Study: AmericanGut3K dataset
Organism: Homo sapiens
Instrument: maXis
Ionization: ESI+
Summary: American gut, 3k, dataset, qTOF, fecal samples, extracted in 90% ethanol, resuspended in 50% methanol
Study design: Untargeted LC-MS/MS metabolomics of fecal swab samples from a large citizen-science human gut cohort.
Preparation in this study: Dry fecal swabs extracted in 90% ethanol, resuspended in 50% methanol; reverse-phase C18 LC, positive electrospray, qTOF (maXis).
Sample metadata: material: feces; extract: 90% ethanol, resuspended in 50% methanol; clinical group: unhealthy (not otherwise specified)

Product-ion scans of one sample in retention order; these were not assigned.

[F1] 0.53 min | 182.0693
136.0746[100]; 165.0533[77]; 123.0437[30]; 119.0482[17]; 147.0430[12]; 137.0786[8]; 166.0568[5]; 91.0534[4]

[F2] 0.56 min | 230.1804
100.0745[100]; 213.1609[11]; 143.1154[7]; 112.0867[6]; 188.1772[6]; 171.1492[6]; 128.1065[5]; 183.1094[5]; 117.0534[4]; 122.0613[4]; 167.1001[4]; 201.0210[4]; 118.0861[4]; 202.0291[4]; 101.0719[3]; 219.0329[3]; 201.1209[3]; 214.0682[3]

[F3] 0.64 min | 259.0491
126.0125[100]; 259.0523[52]; 127.0495[22]; 155.1204[19]; 146.0261[14]; 219.0268[13]; 243.1368[13]; 144.0168[12]; 223.0612[11]; 128.0077[11]; 131.1180[11]; 132.1012[10]; 114.0877[10]; 147.0785[10]; 145.1353[10]; 84.0843[9]; 128.0667[8]; 253.0822[8]; 169.0642[7]; 137.1078[7]; 205.0567[7]; 128.0307[6]; 130.0466[6]; 148.0607[6]; 215.1346[6]; 127.0138[6]; 183.1157[6]; 240.0868[6]; 82.0681[6]; 86.0928[6]; 98.9986[6]; 124.9986[6]; 134.1033[6]; 240.1193[5]; 156.0189[5]; 181.0636[5]

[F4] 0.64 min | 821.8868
821.8866[100]; 803.8787[79]; 804.8758[31]; 730.8280[29]; 602.9167[23]; 374.9842[23]; 656.7807[18]; 321.1103[17]; 451.8296[13]; 449.0104[13]; 626.7766[12]; 301.9309[11]; 652.9722[11]; 431.0116[10]; 500.8744[10]; 542.8873[10]; 639.7531[10]; 528.8768[10]; 413.8144[9]; 591.9464[9]; 597.7424[8]; 466.0545[8]; 780.8774[8]; 230.0698[8]; 416.9873[8]; 575.9206[8]; 469.8368[7]; 779.8474[7]; 315.9501[7]; 731.8245[6]; 696.0021[6]; 449.0577[6]; 670.7943[6]; 530.8862[5]; 560.8948[5]; 397.8402[5]

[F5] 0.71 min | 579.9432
488.8791[100]; 489.8818[33]; 386.8483[26]; 579.9393[18]; 387.8377[11]; 359.8622[9]; 349.0902[9]; 350.1459[9]; 133.0423[8]; 273.9588[8]; 291.0677[7]; 371.8746[7]; 411.0427[7]; 248.1462[7]; 270.0884[6]; 377.2048[6]; 317.9304[6]; 386.7812[6]; 168.1017[5]; 270.1422[5]; 375.1107[5]; 259.9435[5]; 308.0810[5]; 423.1652[5]; 159.1483[5]; 185.0965[5]; 322.1019[5]; 322.1297[5]; 340.1534[5]; 347.1889[5]; 349.0432[5]; 393.0158[5]; 439.4289[5]; 471.7869[5]; 492.7627[5]; 359.7715[5]

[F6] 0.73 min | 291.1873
237.1590[100]; 291.1910[56]; 238.1625[34]; 275.1392[23]; 255.1665[20]; 276.1413[15]; 159.0258[14]; 158.1165[11]; 159.0585[10]; 245.1490[9]; 145.1321[9]; 174.1080[9]; 114.0377[8]; 164.1027[7]; 159.1446[7]; 248.0817[7]; 128.1060[6]; 142.1274[6]; 153.9923[6]; 246.8849[6]; 85.0650[6]; 126.0900[6]; 136.0794[6]; 170.0822[6]; 168.1503[5]; 210.1125[5]; 134.9519[5]; 144.0984[5]; 148.0959[5]; 176.0822[5]; 273.1892[5]; 130.0501[5]; 228.1223[5]; 256.1690[5]; 271.0508[5]; 86.0939[4]

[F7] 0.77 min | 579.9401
488.8812[100]; 579.9412[34]; 386.8439[25]; 387.8336[22]; 489.8884[19]; 380.9896[14]; 258.9316[12]; 259.9434[9]; 189.0930[8]; 493.0093[8]; 349.9731[8]; 266.1188[7]; 273.9582[7]; 359.8339[7]; 231.9442[6]; 215.0560[6]; 311.0398[6]; 249.9361[5]; 307.0334[5]; 490.8892[5]; 269.0838[5]; 447.1252[5]; 286.0988[5]; 326.1371[5]; 152.0529[5]; 415.2245[5]; 483.9124[5]; 241.0837[5]; 144.0669[4]; 397.8600[4]; 202.9220[4]; 363.1922[4]; 491.0839[4]; 167.0539[4]; 179.9396[4]; 360.9684[4]

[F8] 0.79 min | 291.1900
237.1597[100]; 291.1919[51]; 159.0251[27]; 238.1584[20]; 275.1408[20]; 164.1020[12]; 255.1705[10]; 129.1081[8]; 128.1032[8]; 142.1236[8]; 273.1863[7]; 276.1421[6]; 150.0925[6]; 158.1181[5]; 128.0713[4]; 135.0717[4]; 173.1004[4]; 87.9393[4]; 191.0815[4]; 219.1758[4]; 217.0757[3]; 86.0949[3]; 170.0752[3]; 196.1560[3]; 202.1552[3]; 230.1359[3]; 174.0405[3]; 177.0627[3]; 215.1359[3]; 175.1010[3]; 110.0592[3]; 157.1302[3]; 194.0440[3]; 213.0853[3]

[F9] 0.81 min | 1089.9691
137.0452[100]; 269.0838[20]; 821.8993[15]; 528.8781[4]; 679.4558[4]; 803.8602[4]; 506.9403[4]; 270.0860[4]; 138.0465[4]; 281.0885[4]; 564.0445[4]; 626.7905[4]; 843.8079[3]; 883.8272[3]; 972.9487[3]; 268.0501[3]

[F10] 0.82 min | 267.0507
137.0442[100]; 152.0545[48]; 152.0359[9]; 111.0270[8]; 117.0525[7]; 153.0327[7]; 147.9920[6]; 138.0461[6]; 260.1450[6]; 147.0783[6]; 131.0647[6]; 141.1109[4]; 179.0753[4]; 195.9699[4]; 231.0609[4]; 248.1290[4]; 153.0578[4]; 109.0727[4]; 140.0185[4]; 213.0603[4]; 209.0886[3]; 133.0504[3]

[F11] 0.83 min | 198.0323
100.0757[100]; 198.0344[28]; 170.0386[20]; 167.1065[11]; 145.9378[11]; 188.0845[10]; 123.0801[10]; 166.0856[9]; 123.0506[9]; 148.0405[9]; 158.9528[9]; 140.0688[8]; 120.9510[8]; 123.0117[8]; 134.9005[8]; 102.0885[7]; 152.0551[7]; 112.9888[7]; 178.9195[6]; 182.1223[6]; 181.0934[5]

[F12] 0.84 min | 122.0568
122.0570[100]; 100.5910[11]

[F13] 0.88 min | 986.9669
821.8884[100]; 803.8782[42]; 822.8903[22]; 602.9147[18]; 374.9853[18]; 449.0201[15]; 500.8792[14]; 542.8923[11]; 730.8263[10]; 528.8700[10]; 804.8752[10]; 560.9055[9]; 451.8255[9]; 652.9683[8]; 575.9294[7]; 626.7787[7]; 166.0869[6]; 501.8834[6]; 656.7843[5]; 450.0262[5]; 591.9506[5]; 321.1067[5]; 120.0813[5]; 301.9292[4]; 561.9044[4]; 435.0052[4]; 431.0079[4]; 357.9538[4]; 639.7573[3]; 466.0531[3]; 484.8630[3]; 248.0803[3]; 652.7888[3]; 469.8333[3]

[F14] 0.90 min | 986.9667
821.8860[100]; 803.8741[53]; 822.8867[22]; 374.9830[21]; 500.8781[19]; 560.9016[13]; 602.9171[13]; 449.0188[13]; 730.8266[11]; 626.7792[11]; 804.8820[9]; 166.0854[8]; 528.8704[8]; 656.7896[8]; 823.8907[7]; 301.9303[7]; 542.8928[7]; 575.9194[7]; 652.9684[6]; 451.8295[6]; 639.7587[6]; 435.0051[5]; 431.0085[5]; 501.8867[5]; 413.8138[5]; 591.9282[4]; 986.9622[4]; 120.0791[4]; 652.7949[4]; 357.9570[4]; 512.8884[3]; 466.0482[3]; 450.0227[3]

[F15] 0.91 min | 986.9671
821.8889[100]; 803.8778[40]; 822.8896[21]; 374.9829[17]; 602.9094[14]; 166.0845[9]; 449.0171[9]; 730.8239[9]; 542.8896[9]; 500.8818[9]; 626.7779[9]; 804.8801[8]; 528.8741[8]; 560.9033[8]; 652.9695[7]; 575.9257[6]; 375.9881[6]; 591.9465[5]; 656.7878[5]; 469.8417[5]; 639.7553[5]; 357.9567[5]; 823.8999[4]; 466.0477[4]; 451.8244[4]; 435.0044[3]; 120.0790[3]; 321.1096[3]; 603.9152[3]

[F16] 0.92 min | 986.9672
821.8872[100]; 803.8770[45]; 374.9824[26]; 822.8878[22]; 602.9131[15]; 542.8914[12]; 449.0203[11]; 560.9019[11]; 626.7795[11]; 500.8777[11]; 166.0856[10]; 804.8787[9]; 575.9259[8]; 656.7864[8]; 652.9709[8]; 528.8753[8]; 301.9314[7]; 730.8245[7]; 639.7561[6]; 435.0041[5]; 466.0482[5]; 431.0119[5]; 591.9435[4]; 652.7940[4]; 375.9882[4]; 321.1068[4]; 501.8837[4]; 120.0802[4]; 451.8167[3]; 512.8820[3]; 362.9860[3]; 986.9698[3]

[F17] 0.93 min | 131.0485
103.0519[100]; 86.0966[54]; 131.0488[46]; 114.0870[14]; 104.0543[12]; 117.0373[9]; 102.9888[8]; 104.9510[6]; 84.9588[4]; 105.0467[4]

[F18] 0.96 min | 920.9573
821.8929[100]; 803.8810[61]; 822.8879[22]; 602.9048[17]; 748.9131[16]; 804.8879[15]; 500.8996[15]; 301.9279[13]; 560.9091[13]; 542.8918[11]; 374.9788[10]; 620.9901[9]; 626.7788[9]; 603.9165[9]; 452.8762[8]; 411.8331[8]; 501.8806[8]; 840.8705[8]; 120.0864[8]; 639.7589[8]; 516.8346[8]; 453.2120[7]; 591.9232[7]; 188.0719[7]; 449.0225[7]; 284.0694[7]; 526.0903[7]; 297.0601[6]; 362.9852[6]; 192.0069[6]; 341.0025[6]; 516.8616[6]; 541.4209[6]; 561.9736[6]; 573.9263[6]; 821.9968[6]

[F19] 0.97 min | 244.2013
244.2013[100]; 126.0118[16]; 114.0888[15]; 100.0754[14]; 186.1115[7]; 132.0637[6]; 213.0413[4]; 197.1279[4]; 86.0616[3]; 198.0302[3]; 99.0040[3]; 144.0212[3]; 212.1234[3]; 86.0938[3]; 101.0796[3]; 228.1115[3]; 200.0527[3]; 84.0384[3]; 159.0770[3]; 127.0092[3]; 153.0733[3]; 198.1183[3]; 228.1692[3]; 194.0739[2]; 227.1783[2]; 166.0845[2]; 200.1740[2]; 171.1433[2]; 203.1361[2]; 128.1031[2]; 139.0171[2]; 225.0803[2]

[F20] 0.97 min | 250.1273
204.0884[100]; 186.0705[94]; 110.0694[74]; 223.1569[67]; 144.0601[63]; 126.0336[61]; 178.1321[54]; 119.9696[51]; 151.0816[51]; 97.0307[49]; 100.0737[49]; 178.0587[49]; 193.1019[47]; 174.0385[46]; 185.1038[46]; 120.0822[41]; 122.0520[41]; 137.0431[40]; 231.0168[40]; 168.0642[39]; 136.0621[36]; 136.0799[31]; 98.0580[30]; 138.0517[30]; 166.0627[30]; 126.0522[29]; 153.1025[29]; 223.1161[29]; 109.9329[27]; 84.0431[26]; 228.0145[26]; 205.0940[24]

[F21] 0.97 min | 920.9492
821.8890[100]; 803.8799[60]; 374.9857[27]; 748.8899[26]; 822.8855[21]; 500.8816[18]; 542.8948[14]; 602.9113[13]; 626.7858[12]; 411.8344[10]; 528.8740[10]; 656.7909[10]; 398.9756[9]; 575.9274[9]; 793.1378[8]; 494.0939[8]; 591.9721[8]; 280.1100[8]; 466.0418[8]; 413.8136[8]; 559.9530[8]; 621.0016[8]; 153.0380[7]; 841.3560[7]; 492.8273[7]; 748.8422[7]; 457.9231[7]; 269.9278[7]; 451.8278[7]; 487.4911[7]; 615.7411[6]; 344.0008[6]; 501.8922[6]; 640.7845[6]; 840.8267[6]; 653.9995[6]

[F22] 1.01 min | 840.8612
840.8674[100]; 821.8845[85]; 602.9141[59]; 219.1318[28]; 374.9787[24]; 558.8530[20]; 413.9968[20]; 529.8786[20]; 321.1003[18]; 560.9043[18]; 626.7770[18]; 520.8408[18]; 435.0111[17]; 576.8527[17]; 516.8692[16]; 548.0568[15]; 528.8638[14]; 622.0414[14]; 385.8570[14]; 485.7939[13]; 775.8611[13]; 309.0065[12]; 792.7223[12]; 805.8809[12]; 839.2352[12]; 652.7785[12]; 696.0057[12]; 274.9405[11]; 500.8817[11]; 542.8922[11]; 546.8697[11]; 171.0287[11]; 175.0283[11]; 560.8542[11]; 543.8938[10]; 561.9144[10]

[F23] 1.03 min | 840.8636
840.8581[100]; 528.8718[48]; 821.8914[35]; 602.9009[31]; 803.8732[24]; 374.9818[18]; 449.0175[16]; 542.8962[16]; 566.0716[15]; 219.1386[14]; 357.9460[13]; 804.8876[13]; 428.3714[12]; 603.9357[11]; 249.0798[10]; 529.8743[10]; 576.8511[10]; 215.0350[10]; 689.9177[10]; 411.8455[10]; 475.0052[10]; 558.8594[10]; 431.0134[9]; 276.0672[9]; 476.9969[9]; 166.8656[9]; 393.9267[8]; 523.7242[8]; 641.3709[8]; 678.0689[8]; 777.8911[8]; 822.9080[8]; 436.8231[8]; 477.9648[8]; 540.8452[8]; 277.0034[8]

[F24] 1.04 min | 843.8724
843.8686[100]; 840.8601[41]; 841.3655[27]; 622.0315[11]; 354.4339[10]; 602.9083[10]; 528.8757[8]; 603.8995[5]; 841.8676[5]; 566.0520[5]; 693.9703[5]; 560.8088[4]; 746.8102[4]; 284.9261[4]; 520.8372[4]; 803.8884[4]; 393.9879[4]; 466.8170[4]; 286.9902[4]; 548.0547[4]; 449.0357[3]; 481.0211[3]; 558.8458[3]; 689.9008[3]; 392.9363[3]; 223.1389[3]; 378.0445[3]; 436.8356[3]; 516.8738[3]; 542.8839[3]; 712.0114[3]; 823.8998[3]; 323.0553[3]; 143.0256[3]; 375.0766[3]; 400.9481[3]

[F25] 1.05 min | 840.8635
840.8602[100]; 821.8864[56]; 602.9097[36]; 528.8723[30]; 803.8822[30]; 374.9901[24]; 500.8779[20]; 822.8760[19]; 656.7793[18]; 484.8134[18]; 321.1044[16]; 458.9421[16]; 435.0067[16]; 449.0236[15]; 626.7886[15]; 341.8968[15]; 248.0802[14]; 603.9089[14]; 219.1339[13]; 521.8345[13]; 575.9260[13]; 406.7249[12]; 619.8760[12]; 804.9021[12]; 502.8971[12]; 602.8360[12]; 510.8548[11]; 693.9719[11]; 475.0013[10]; 576.8549[10]; 572.8578[10]; 288.0815[9]; 358.9288[9]; 529.8765[9]; 313.9021[9]; 748.8915[9]

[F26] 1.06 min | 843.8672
843.8715[100]; 840.8682[24]; 841.3672[20]; 602.9288[10]; 622.0312[8]; 411.8285[6]; 841.8572[6]; 822.8969[5]; 542.8975[4]; 516.8657[4]; 623.0384[4]; 301.9299[4]; 842.3439[4]; 389.0181[4]; 803.8775[4]; 560.9010[3]; 529.8839[3]; 558.8506[3]; 267.9445[3]; 390.9465[3]; 715.9785[3]; 804.8806[3]; 327.9057[3]; 528.8682[3]; 529.5038[3]; 440.1634[3]; 520.8361[3]; 689.7679[3]; 709.8725[3]; 821.8939[3]; 521.7045[3]; 303.1219[2]; 693.9792[2]; 503.8104[2]; 622.1043[2]; 251.0044[2]

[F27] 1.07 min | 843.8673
843.8698[100]; 840.8599[45]; 841.3590[31]; 602.9136[15]; 301.9280[8]; 622.0316[7]; 504.8776[7]; 693.9683[7]; 456.9913[6]; 603.9156[6]; 528.8864[6]; 841.8614[5]; 602.8195[5]; 394.9627[4]; 576.8625[4]; 425.8280[4]; 803.8798[4]; 318.0548[4]; 380.0499[4]; 548.0670[4]; 485.8735[4]; 618.9037[4]; 449.0464[3]; 479.9507[3]; 296.9501[3]; 503.8957[3]; 826.2500[3]; 313.1375[3]; 320.0242[3]; 332.0434[3]; 451.8384[3]; 481.9172[3]; 670.8378[3]; 715.9440[3]; 821.8551[3]; 385.8481[3]

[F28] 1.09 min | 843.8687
843.8668[100]; 841.3636[28]; 840.8639[27]; 602.9105[18]; 528.8698[17]; 841.8810[10]; 803.8674[8]; 822.8955[8]; 622.0309[7]; 693.9614[6]; 503.8066[6]; 304.1130[6]; 175.0089[6]; 520.8365[5]; 289.9440[5]; 396.8569[4]; 146.8987[4]; 540.0011[4]; 604.9127[4]; 776.8973[4]; 821.8961[4]; 326.9104[4]; 191.0421[4]; 221.1002[4]; 284.9282[4]; 529.8851[4]; 783.8356[4]; 294.0475[3]; 546.8633[3]; 728.7950[3]; 566.0408[3]; 355.8359[3]; 411.9092[3]; 262.0997[3]; 615.9614[3]; 354.9331[3]

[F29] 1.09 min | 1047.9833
803.8719[100]; 821.8923[90]; 602.9183[49]; 822.8848[39]; 804.8755[33]; 374.9821[31]; 652.9819[27]; 449.0126[20]; 626.7742[19]; 433.0306[18]; 526.0715[17]; 526.0351[16]; 1000.4030[14]; 528.8679[14]; 500.8876[14]; 321.1138[13]; 284.1293[13]; 498.8691[13]; 528.8423[12]; 836.8549[12]; 576.9562[11]; 591.9414[11]; 656.7759[11]; 966.1400[11]; 527.4532[11]; 717.9488[11]; 806.8849[11]; 419.0712[11]; 730.8231[11]; 359.9769[10]; 437.0278[10]; 542.8956[10]; 560.9032[10]; 403.0073[9]; 603.9247[9]; 821.8021[9]

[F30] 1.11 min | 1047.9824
821.8868[100]; 803.8788[61]; 528.8798[25]; 374.9811[20]; 449.0249[20]; 602.9152[19]; 560.9017[19]; 435.0055[17]; 822.8796[16]; 656.7791[16]; 823.8975[16]; 840.8711[16]; 626.7781[16]; 730.8398[14]; 500.8867[13]; 804.8846[13]; 779.8782[13]; 450.0217[11]; 526.0783[10]; 652.7926[8]; 402.9828[8]; 575.9285[8]; 843.8957[8]; 689.9327[7]; 149.0537[7]; 175.0264[7]; 310.9353[7]; 402.9362[7]; 357.9558[7]; 404.1246[7]; 430.4188[7]; 433.0139[7]; 209.0881[6]; 228.1015[6]; 232.0278[6]; 807.8301[6]

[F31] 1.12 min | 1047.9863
821.8903[100]; 803.8780[32]; 374.9854[28]; 500.8838[22]; 822.8865[21]; 730.8216[15]; 626.7768[13]; 804.8878[13]; 560.8973[11]; 602.9057[10]; 652.7947[9]; 301.9297[8]; 575.9305[8]; 591.9410[8]; 314.9608[7]; 652.9911[7]; 448.0443[7]; 670.8090[7]; 840.8708[7]; 949.2213[7]; 542.8908[7]; 449.0141[6]; 639.7452[6]; 356.9744[6]; 209.0913[5]; 597.7487[5]; 656.7955[5]; 805.8751[5]; 533.8841[5]; 653.9822[5]; 822.9407[5]; 839.6223[5]; 528.8793[5]; 689.4496[5]; 190.0439[5]; 603.9048[5]

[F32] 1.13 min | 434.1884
434.1876[100]; 169.0976[11]; 201.0704[9]; 392.1804[6]; 416.1756[4]; 183.1128[4]; 235.0553[3]; 393.1802[3]; 432.2216[3]; 254.1739[3]; 272.1422[3]; 174.0026[3]; 377.1782[3]; 159.0567[3]; 396.2011[3]; 240.1700[3]; 395.1837[3]; 431.2115[3]; 218.0862[2]; 236.1040[2]; 225.1643[2]; 281.1411[2]; 127.0867[2]; 269.1567[2]; 353.8257[2]; 414.2062[2]; 348.1747[2]; 224.0966[2]; 323.1526[2]; 157.8951[2]; 264.0955[2]; 148.0720[2]; 270.1647[2]; 196.1410[2]; 376.1572[2]; 375.1536[2]

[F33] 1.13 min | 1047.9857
821.8869[100]; 822.8931[58]; 803.8714[54]; 374.9818[29]; 500.8745[28]; 804.8714[23]; 449.0149[23]; 602.9027[20]; 560.8994[19]; 528.8740[14]; 823.9006[14]; 451.8318[14]; 542.8916[13]; 626.7585[13]; 730.8140[11]; 529.8762[10]; 469.8449[10]; 656.7946[10]; 501.8883[9]; 575.9371[8]; 586.3007[8]; 652.9643[8]; 300.9144[7]; 257.1400[7]; 761.8609[7]; 1047.9862[7]; 442.8439[7]; 651.9521[7]; 186.0538[7]; 591.9286[7]; 688.8105[7]; 936.1777[6]; 475.0140[6]; 576.9185[6]; 876.3105[6]; 328.9810[6]

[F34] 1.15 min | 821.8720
803.8772[100]; 374.9842[49]; 500.8784[31]; 449.0195[25]; 602.9106[21]; 626.7774[19]; 301.9310[19]; 804.8768[17]; 560.9003[16]; 542.8914[15]; 528.8773[14]; 730.8219[13]; 656.7853[11]; 652.9727[10]; 501.8870[9]; 575.9266[9]; 779.8781[9]; 451.8303[9]; 591.9482[8]; 357.9565[8]; 413.8085[6]; 431.0121[6]; 375.9819[6]; 514.8599[5]; 469.8406[5]; 639.7631[5]; 321.1082[5]; 362.9795[4]; 670.8076[4]; 603.9172[4]; 731.8328[4]; 466.0428[4]; 653.9705[4]; 339.9480[4]; 652.7979[4]; 805.8851[4]

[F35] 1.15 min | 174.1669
86.0962[100]; 156.1383[70]; 174.1676[59]; 131.1161[25]; 100.0772[12]; 157.1407[11]; 103.1201[10]; 114.0895[9]; 87.1010[7]; 172.0579[7]; 101.0783[6]; 160.0259[4]; 151.0986[4]; 90.0998[4]; 128.0388[4]; 163.0271[4]; 134.0814[4]; 119.0005[3]; 160.0418[3]; 128.9479[3]; 137.0428[3]; 84.0406[3]; 115.0837[3]

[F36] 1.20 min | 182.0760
182.0773[100]; 159.9663[38]; 141.9584[22]; 131.9731[22]; 97.9655[15]; 135.0708[13]; 124.0808[10]; 165.0021[9]; 168.0273[9]; 121.0640[8]; 139.0850[8]; 165.0991[7]; 155.9712[6]; 74.9503[6]; 177.9662[6]; 158.9748[6]; 164.0682[5]; 83.0224[5]; 112.0838[5]; 176.0595[5]; 174.0285[4]

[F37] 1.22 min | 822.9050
803.8766[100]; 374.9826[28]; 449.0196[22]; 602.9111[20]; 804.8765[19]; 500.8785[18]; 730.8285[17]; 656.7856[15]; 528.8746[15]; 779.8806[12]; 652.9709[12]; 626.7772[11]; 542.8909[10]; 560.8989[10]; 301.9298[10]; 501.8860[8]; 575.9206[7]; 466.0502[6]; 591.9478[5]; 451.8251[5]; 639.7610[5]; 273.9364[5]; 652.7902[5]; 450.0225[5]; 321.1116[4]; 431.0113[4]; 375.9847[4]; 357.9566[4]; 362.9872[4]; 413.8109[3]; 653.9790[3]; 469.8372[3]; 640.7876[3]; 805.8902[3]

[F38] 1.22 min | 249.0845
249.0835[100]; 198.1123[9]; 182.0835[8]; 100.0720[8]; 218.0677[8]; 172.1357[8]; 87.0983[7]; 237.0598[7]; 83.0669[7]; 230.8865[5]; 160.0471[5]

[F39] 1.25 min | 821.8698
803.8771[100]; 374.9825[39]; 500.8800[35]; 449.0201[34]; 804.8795[29]; 602.9126[26]; 560.8982[22]; 626.7797[19]; 528.8721[18]; 730.8210[17]; 656.7896[17]; 542.8914[14]; 301.9295[13]; 357.9576[13]; 652.9732[11]; 575.9190[11]; 451.8272[10]; 591.9443[10]; 779.8724[9]; 639.7589[9]; 501.8870[8]; 362.9840[8]; 273.9357[7]; 469.8365[7]; 413.8110[7]; 652.7928[7]; 466.0452[7]; 435.0031[7]; 375.9822[6]; 431.0086[6]; 321.1092[5]; 450.0229[5]; 803.7914[5]; 339.9422[5]; 257.9395[4]; 603.9094[4]

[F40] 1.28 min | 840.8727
840.8691[100]; 821.8939[100]; 803.8809[63]; 602.9141[52]; 528.8727[46]; 411.8354[34]; 449.0270[32]; 321.1074[28]; 520.8320[27]; 576.9237[24]; 146.1653[23]; 652.9597[23]; 603.9100[21]; 300.9468[20]; 374.9885[20]; 822.9199[18]; 467.8052[16]; 154.1022[16]; 353.9660[16]; 457.2020[16]; 512.2386[16]; 516.8564[15]; 543.8930[15]; 542.8929[15]; 822.8746[15]; 558.8495[14]; 618.2016[14]; 382.9405[13]; 496.8474[13]; 564.8849[13]; 575.9181[13]; 595.4535[13]; 689.4872[13]; 717.8562[13]; 730.8151[13]; 336.1260[12]
